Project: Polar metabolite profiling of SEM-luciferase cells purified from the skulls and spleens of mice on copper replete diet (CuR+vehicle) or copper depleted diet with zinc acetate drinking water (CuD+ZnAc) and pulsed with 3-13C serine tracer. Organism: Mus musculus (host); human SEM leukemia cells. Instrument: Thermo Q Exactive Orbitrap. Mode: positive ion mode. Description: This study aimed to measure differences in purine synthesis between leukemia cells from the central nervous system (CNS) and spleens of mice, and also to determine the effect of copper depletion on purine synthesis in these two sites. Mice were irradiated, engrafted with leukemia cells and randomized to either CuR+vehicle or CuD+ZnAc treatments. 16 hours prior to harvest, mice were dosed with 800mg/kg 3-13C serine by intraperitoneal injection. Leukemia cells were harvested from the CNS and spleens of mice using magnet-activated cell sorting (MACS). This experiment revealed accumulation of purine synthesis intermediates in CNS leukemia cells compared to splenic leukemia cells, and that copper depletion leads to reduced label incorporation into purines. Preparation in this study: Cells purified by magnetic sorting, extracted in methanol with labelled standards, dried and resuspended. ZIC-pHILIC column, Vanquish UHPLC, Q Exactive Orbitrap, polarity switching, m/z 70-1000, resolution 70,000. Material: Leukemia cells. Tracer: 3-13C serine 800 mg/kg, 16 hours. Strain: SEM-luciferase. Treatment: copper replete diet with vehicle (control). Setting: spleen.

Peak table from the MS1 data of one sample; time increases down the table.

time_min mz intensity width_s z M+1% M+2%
6.56 243.103 1.2e5 6 - - -
6.56 407.088 1.2e5 7 - - -
6.56 146.123 1.1e5 9 - - -
6.58 345.065 3.0e5 28 - - -
6.58 342.087 2.2e5 28 - - -
6.58 386.143 1.5e5 32 - - -
6.58 459.949 1.3e5 13 - - -
6.58 220.116 1.3e5 7 - - -
6.58 257.021 1.2e5 10 - - -
6.60 386.113 3.7e5 18 - - -
6.62 236.009 2.6e5 50 - - -
6.62 138.102 2.3e5 7 - - -
6.62 256.169 1.5e5 22 - - -
6.62 139.086 1.5e5 15 - - -
6.62 274.179 1.4e5 15 - - -
6.62 330.250 1.1e5 9 - - -
6.64 363.075 2.0e5 28 - - -
6.64 457.295 1.4e5 25 - - -
6.64 266.165 1.2e5 10 - - -
6.66 244.123 1.2e5 6 - - -
6.68 236.993 2.5e5 65 - - -
6.68 444.283 2.3e5 67 - - -
6.68 213.121 2.3e5 44 - - -
6.68 247.123 2.2e5 14 - - -
6.68 156.987 1.4e5 24 - - -
6.68 166.064 1.3e5 24 - - -
6.68 199.143 1.1e5 8 - - -
6.68 556.408 9.8e4 8 - - -
6.70 123.040 5.5e5 59 - - -
6.70 443.279 2.9e5 66 - - -
6.70 438.195 2.7e5 82 - - -
6.70 429.264 2.6e5 72 - - -
6.70 173.200 2.0e5 84 - - -
6.70 597.937 1.9e5 16 - - -
6.70 277.080 1.7e5 17 - - -
6.70 280.153 1.7e5 63 - - -
6.70 151.029 1.5e5 17 - - -
6.71 101.107 2.0e5 38 - - -
6.71 255.002 1.7e5 59 - - -
6.71 356.151 1.4e5 15 - - -
6.71 141.050 1.1e5 12 - - -
6.73 219.054 1.4e5 35 - - -
6.73 228.119 1.4e5 13 - - -
6.73 244.073 1.3e5 23 - - -
6.73 210.183 1.1e5 13 - - -
6.75 123.080 1.3e5 17 - - -
6.75 356.263 1.0e5 9 - - -
6.77 164.066 8.5e5 57 - - -
6.77 252.102 7.0e5 51 - - -
6.77 214.069 4.0e5 18 - - -
6.77 382.323 1.3e5 37 - - -
6.79 162.075 2.8e5 30 - - -
6.79 230.171 1.3e5 14 - - -
6.79 127.050 1.3e5 14 - - -
6.79 158.117 1.2e5 22 - - -
6.79 357.198 1.0e5 13 - - -
6.81 187.071 2.2e5 21 - - -
6.81 246.175 1.7e5 16 - - -
6.81 399.372 1.3e5 27 - - -
6.83 172.066 5.1e5 15 - - -
6.83 147.022 1.9e5 28 - - -
6.83 149.026 1.6e5 13 - - -
6.83 156.138 1.5e5 61 - - -
6.83 577.380 1.5e5 46 - - -
6.83 393.083 1.1e5 14 - - -
6.85 810.102 8.7e5 16 1 45 -
6.85 687.949 2.8e5 27 - - -
6.85 186.075 2.2e5 36 - - -
6.85 237.191 2.2e5 67 - - -
6.85 118.090 1.9e5 25 - - -
6.85 71.939 1.9e5 60 - - -
6.85 416.532 1.6e5 10 - - -
6.85 128.034 1.1e5 12 - - -
6.87 222.094 9.0e5 66 - - -
6.87 313.980 8.0e5 30 - - -
6.87 204.085 4.8e5 24 - - -
6.87 483.024 1.4e5 20 - - -
6.87 142.086 1.3e5 32 - - -
6.87 155.044 1.3e5 6 - - -
6.87 299.150 1.3e5 22 - - -
6.87 473.235 1.3e5 25 - - -
6.87 289.037 1.1e5 12 - - -
6.89 200.127 1.3e5 12 - - -
6.89 165.017 1.1e5 7 - - -
6.91 140.081 7.6e5 9 - - -
6.91 332.025 6.2e5 27 - - -
6.91 97.076 5.9e5 21 - - -
6.91 300.983 5.8e5 17 - - -
6.91 140.010 2.3e5 24 - - -
6.91 334.020 1.9e5 23 - - -
6.91 224.110 1.8e5 12 - - -
6.91 370.313 1.7e5 30 - - -
6.91 538.026 1.5e5 8 - - -
6.91 218.984 1.5e5 14 - - -
6.91 129.065 1.3e5 14 - - -
6.91 148.981 1.2e5 6 - - -
6.91 330.089 1.1e5 10 - - -
6.93 173.020 7.2e5 23 - - -
6.93 304.990 5.0e5 18 - - -
6.93 291.002 4.8e5 28 - - -
6.93 98.984 4.1e5 23 - - -
6.93 291.012 3.2e5 25 - - -
6.93 285.004 2.8e5 22 - - -
6.93 211.017 2.5e5 23 - - -
6.93 185.055 1.8e5 23 - - -
6.93 366.121 1.8e5 21 - - -
6.93 292.106 1.6e5 22 - - -
6.93 292.997 1.6e5 18 - - -
6.93 71.938 1.5e5 66 - - -
6.93 305.099 1.4e5 18 - - -
6.93 658.476 1.3e5 31 - - -
6.93 350.289 1.3e5 20 - - -
6.93 300.990 1.3e5 6 - - -
6.95 181.008 8.2e5 22 - - -
6.95 362.952 2.4e5 16 - - -
6.95 255.200 1.9e5 66 - - -
6.95 321.995 1.6e5 16 - - -
6.96 270.035 3.3e5 20 - - -
6.96 224.974 1.8e5 21 - - -
6.96 366.957 1.5e5 17 - - -
6.98 227.208 3.1e5 86 - - -
6.98 249.055 3.1e5 23 - - -
6.98 229.953 1.9e5 16 - - -
6.98 138.066 1.5e5 16 - - -
6.98 171.076 1.5e5 9 - - -
6.98 295.039 1.4e5 9 - - -
7.02 650.434 1.3e5 29 - - -
7.02 267.076 1.3e5 9 - - -
7.02 129.138 1.1e5 12 - - -
7.04 271.035 4.2e5 20 - - -
7.04 384.130 2.6e5 23 - - -
7.04 247.072 1.9e5 15 - - -
7.04 370.149 1.5e5 18 - - -
7.04 244.148 1.1e5 18 - - -
7.04 228.227 1.1e5 22 - - -
7.06 406.110 6.3e5 25 - - -
7.06 231.045 2.1e5 21 - - -
7.06 112.095 1.3e5 31 - - -
7.06 158.117 1.3e5 8 - - -
7.08 247.082 1.4e5 15 - - -
7.08 295.142 9.7e4 8 - - -
7.10 359.022 2.3e5 15 - - -
7.10 386.143 1.8e5 22 - - -
7.10 114.110 1.6e5 70 - - -
7.10 216.193 1.6e5 16 - - -
7.10 250.172 1.5e5 10 - - -
7.10 242.207 1.4e5 38 - - -
7.10 330.250 1.2e5 20 - - -
7.10 324.276 1.2e5 23 - - -
7.10 154.086 1.0e5 6 - - -
7.12 428.359 5.9e5 80 - - -
7.12 431.359 4.8e5 73 - - -
7.12 296.994 4.5e5 25 - - -
7.12 298.991 3.4e5 23 - - -
7.12 708.482 2.9e5 65 - - -
7.12 156.101 1.6e5 44 - - -
7.12 242.170 1.5e5 20 - - -
7.12 350.289 1.4e5 12 - - -
7.12 300.990 1.4e5 7 - - -
7.12 449.311 1.3e5 21 - - -
7.12 230.171 1.3e5 15 - - -
7.12 457.295 1.3e5 15 - - -
7.12 744.521 1.1e5 15 - - -
7.12 210.111 1.1e5 8 - - -
7.12 165.017 1.1e5 5 - - -
7.14 354.067 5.1e5 24 - - -
7.14 382.059 5.0e5 24 - - -
7.14 326.075 2.0e5 17 - - -
7.14 318.074 2.0e5 14 - - -
7.14 193.001 1.2e5 9 - - -
7.14 126.054 1.2e5 10 - - -
7.14 282.123 1.2e5 16 - - -
7.14 260.178 9.3e4 9 - - -
7.16 327.973 3.1e5 20 - - -
7.16 334.965 2.7e5 15 - - -
7.16 336.964 1.7e5 9 - - -
7.16 256.169 1.2e5 18 - - -
7.16 152.033 1.2e5 14 - - -
7.16 140.034 1.2e5 8 - - -
7.18 259.043 7.3e5 22 - - -
7.18 300.065 7.2e5 21 - - -
7.18 75.055 4.1e5 78 - - -
7.18 332.969 3.7e5 12 - - -
7.18 666.098 3.5e5 13 - - -
7.18 332.061 2.3e5 39 - - -
7.18 309.029 1.8e5 54 - - -
7.18 222.109 1.5e5 52 - - -
7.18 439.357 9.5e4 8 - - -
7.20 273.246 2.4e5 67 - - -
7.20 155.106 1.8e5 51 - - -
7.20 235.078 1.6e5 17 - - -
7.20 326.975 1.4e5 9 - - -
7.20 163.132 1.4e5 14 - - -
7.20 747.576 1.1e5 7 - - -
7.20 228.119 1.1e5 7 - - -
7.20 281.023 1.0e5 8 - - -
7.21 432.362 1.4e5 43 - - -
7.21 109.101 1.1e5 6 - - -
7.23 117.138 3.3e5 84 - - -
7.25 160.096 1.3e5 14 - - -
7.27 226.119 4.3e5 84 - - -
7.27 173.055 2.7e5 44 - - -
7.27 189.984 2.2e5 10 - - -
7.27 276.068 1.7e5 10 - - -
7.29 230.023 7.1e5 27 - - -
7.29 234.072 6.1e5 27 - - -
7.29 367.075 5.1e5 59 - - -
7.29 396.373 4.1e5 23 - - -
7.29 153.090 3.8e5 16 - - -
7.29 322.093 3.3e5 12 - - -
7.29 229.114 2.0e5 31 - - -
7.29 128.143 1.9e5 46 - - -
7.29 385.109 1.5e5 5 - - -
7.31 227.099 2.6e5 40 - - -
7.33 237.103 5.9e5 15 - - -
7.33 301.041 5.1e5 14 - - -
7.33 342.989 5.0e5 22 - - -
7.33 273.050 3.9e5 12 - - -
7.33 248.107 3.4e5 10 - - -
7.33 383.380 2.6e5 11 - - -
7.33 303.057 2.3e5 27 - - -
7.33 119.085 2.1e5 46 - - -
7.33 347.081 1.7e5 69 - - -
7.33 142.122 1.6e5 60 - - -
7.35 202.034 5.2e5 13 - - -
7.35 319.050 5.1e5 16 - - -
7.35 397.052 5.1e5 21 - - -
7.35 117.113 5.0e5 14 - - -
7.35 191.065 4.8e5 16 - - -
7.35 276.186 4.4e5 88 - - -
7.35 208.043 3.3e5 21 - - -
7.35 278.078 3.1e5 15 - - -
7.35 256.088 3.1e5 8 - - -
7.35 405.078 2.6e5 18 - - -
7.35 293.088 2.5e5 13 - - -
7.35 152.047 2.5e5 88 - - -
7.35 89.107 2.4e5 21 - - -
7.35 245.107 2.1e5 40 - - -
7.35 164.055 2.0e5 80 - - -
7.35 280.092 1.9e5 54 - - -
7.35 178.070 1.9e5 11 - - -
7.35 230.002 1.8e5 18 - - -
7.35 221.000 1.7e5 8 - - -
7.37 250.086 8.1e5 31 - - -
7.37 247.087 7.5e5 10 - - -
7.37 249.102 6.5e5 13 - - -
7.37 90.091 5.7e5 34 - - -
7.37 98.071 5.7e5 18 - - -
7.37 97.076 5.3e5 15 - - -
7.37 203.065 5.1e5 28 - - -
7.37 225.068 5.0e5 20 - - -
7.37 166.070 4.9e5 18 - - -
7.37 219.094 4.9e5 14 - - -
7.37 715.992 4.3e5 26 - - -
7.37 239.135 4.2e5 35 - - -
7.37 314.073 4.1e5 7 - - -
7.37 202.070 3.7e5 18 - - -
7.37 357.065 3.7e5 22 - - -
7.37 345.029 3.7e5 14 - - -
7.37 207.074 3.0e5 11 - - -
7.37 387.070 3.0e5 39 - - -
7.37 220.078 2.9e5 15 - - -
7.37 401.192 2.8e5 20 - - -
7.37 262.084 2.7e5 9 - - -
7.37 203.102 2.6e5 9 - - -
7.37 174.075 2.5e5 16 - - -
7.37 126.066 2.5e5 21 - - -
7.37 98.096 2.4e5 89 - - -
7.37 173.091 2.3e5 10 - - -
7.37 138.091 2.3e5 76 - - -
7.37 185.091 2.3e5 24 - - -
7.37 260.164 2.2e5 16 - - -
7.37 201.086 2.2e5 14 - - -
7.37 309.053 2.1e5 8 - - -
7.39 323.050 6.8e5 13 - - -
7.39 115.038 6.5e5 15 - - -
7.39 347.042 6.3e5 14 - - -
7.39 293.075 5.4e5 21 - - -
7.39 171.076 3.1e5 15 - - -
7.39 721.983 2.8e5 15 - - -
7.39 295.016 2.5e5 17 - - -
7.39 118.122 2.4e5 35 - - -
7.39 117.102 2.2e5 126 - - -
7.39 197.044 2.0e5 11 - - -
7.39 117.065 1.9e5 11 - - -
7.39 195.060 1.5e5 7 - - -
7.41 168.068 6.5e5 52 - - -
7.41 717.989 5.6e5 16 - - -
7.41 344.986 3.9e5 18 - - -
7.41 250.982 2.7e5 24 - - -
7.41 80.947 2.3e5 16 - - -
7.41 289.993 2.2e5 8 - - -
7.41 150.112 1.8e5 60 - - -
7.43 156.028 5.5e5 23 - - -
7.43 190.034 4.8e5 19 - - -
7.43 143.081 4.2e5 16 - - -
7.43 177.086 3.2e5 17 - - -
7.43 115.086 2.9e5 13 - - -
7.43 205.080 2.8e5 11 - - -
7.43 215.064 2.5e5 10 - - -
7.43 194.009 2.0e5 17 - - -
7.43 118.049 1.7e5 7 - - -
7.44 268.096 4.3e5 30 - - -
7.44 375.179 4.3e5 22 - - -
7.44 652.999 3.3e5 11 - - -
7.44 170.117 2.7e5 83 - - -
7.44 296.086 2.7e5 14 - - -
7.44 215.053 2.6e5 7 - - -
7.44 88.039 2.3e5 8 - - -
7.44 113.023 2.1e5 21 - - -
7.44 340.992 2.1e5 16 - - -
7.44 208.168 1.9e5 89 - - -
7.46 359.940 8.6e5 7 - - -
7.46 288.005 7.7e5 10 - - -
7.46 336.312 6.1e5 80 - - -
7.46 143.033 5.7e5 14 - - -
7.46 323.977 5.5e5 10 - - -
7.46 361.937 5.0e5 13 - - -
7.46 111.007 4.2e5 14 - - -
7.46 513.083 4.1e5 8 - - -
7.46 124.999 4.0e5 5 - - -
7.46 261.053 4.0e5 22 - - -
7.46 243.043 3.8e5 21 - - -
7.46 413.983 3.6e5 16 - - -
7.46 144.028 3.5e5 13 - - -
7.46 286.103 3.0e5 15 - - -
7.46 141.018 2.9e5 14 - - -
7.46 608.024 2.7e5 7 - - -
7.46 720.022 2.6e5 10 - - -
7.46 325.974 2.2e5 7 - - -
7.46 96.080 1.7e5 58 - - -
7.48 375.073 4.5e5 23 - - -
7.48 402.053 3.5e5 9 - - -
7.48 129.018 3.2e5 14 - - -
7.48 337.036 2.7e5 8 - - -
7.48 290.259 2.7e5 84 - - -
7.48 233.061 2.6e5 11 - - -
7.48 221.062 2.5e5 13 - - -
7.50 452.019 3.8e5 17 - - -
7.50 235.187 3.8e5 13 - - -
7.50 445.028 3.6e5 15 - - -
7.50 723.018 3.6e5 17 - - -
7.50 154.049 2.0e5 61 - - -
7.52 323.966 6.8e5 10 - - -
7.52 293.028 4.5e5 13 - - -
7.52 295.024 3.0e5 7 - - -
7.52 320.056 3.0e5 10 - - -
7.52 128.034 2.6e5 29 - - -
7.52 318.082 2.6e5 9 - - -
7.52 157.169 2.5e5 71 - - -
7.52 167.033 1.9e5 14 - - -
7.54 122.096 9.1e5 92 - - -
7.54 344.025 7.8e5 22 - - -
7.54 605.027 6.6e5 18 - - -
7.54 147.028 6.3e5 13 - - -
7.54 550.028 5.9e5 14 - - -
7.54 342.086 5.2e5 23 - - -
7.54 658.032 5.1e5 18 - - -
7.54 79.227 5.0e5 21 - - -
7.54 79.451 4.8e5 21 - - -
7.54 440.035 4.7e5 11 - - -
7.54 603.031 4.7e5 15 - - -
7.54 79.005 3.9e5 21 - - -
7.54 418.531 3.6e5 10 - - -
7.54 292.093 3.6e5 13 - - -
7.54 194.084 2.8e5 20 - - -
7.54 196.060 2.3e5 25 - - -
7.56 177.038 7.8e5 16 - - -
7.56 79.229 6.4e5 19 - - -
7.56 551.027 6.4e5 15 - - -
7.56 289.031 5.3e5 21 - - -
7.56 98.984 4.5e5 7 - - -
7.56 79.007 4.3e5 21 - - -
7.56 719.986 4.2e5 22 - - -
7.56 874.044 4.1e5 7 1 85 60
7.56 872.047 3.8e5 9 - - -
7.56 84.044 3.7e5 32 - - -
7.58 662.026 5.0e5 15 - - -
7.58 316.043 3.5e5 8 - - -
7.60 607.024 8.5e5 15 - - -
7.60 290.124 7.8e5 9 - - -
7.60 307.054 7.6e5 25 - - -
7.60 660.029 6.7e5 16 - - -
7.60 114.054 6.5e5 23 - - -
7.60 269.086 5.4e5 6 - - -
7.60 505.017 5.2e5 19 - - -
7.60 376.101 5.1e5 17 - - -
7.60 556.020 4.0e5 13 - - -
7.60 581.960 3.6e5 18 - - -
7.60 230.042 3.4e5 18 - - -
7.60 78.785 3.2e5 14 - - -
7.60 79.671 3.0e5 16 - - -
7.60 78.784 2.6e5 14 - - -
7.62 86.096 6.1e5 7 - - -
7.62 339.031 4.2e5 15 - - -
7.62 723.479 3.7e5 23 - - -
7.62 79.672 3.0e5 15 - - -
7.64 107.065 6.6e5 11 - - -
7.64 458.096 5.6e5 13 - - -
7.64 116.106 4.2e5 36 - - -
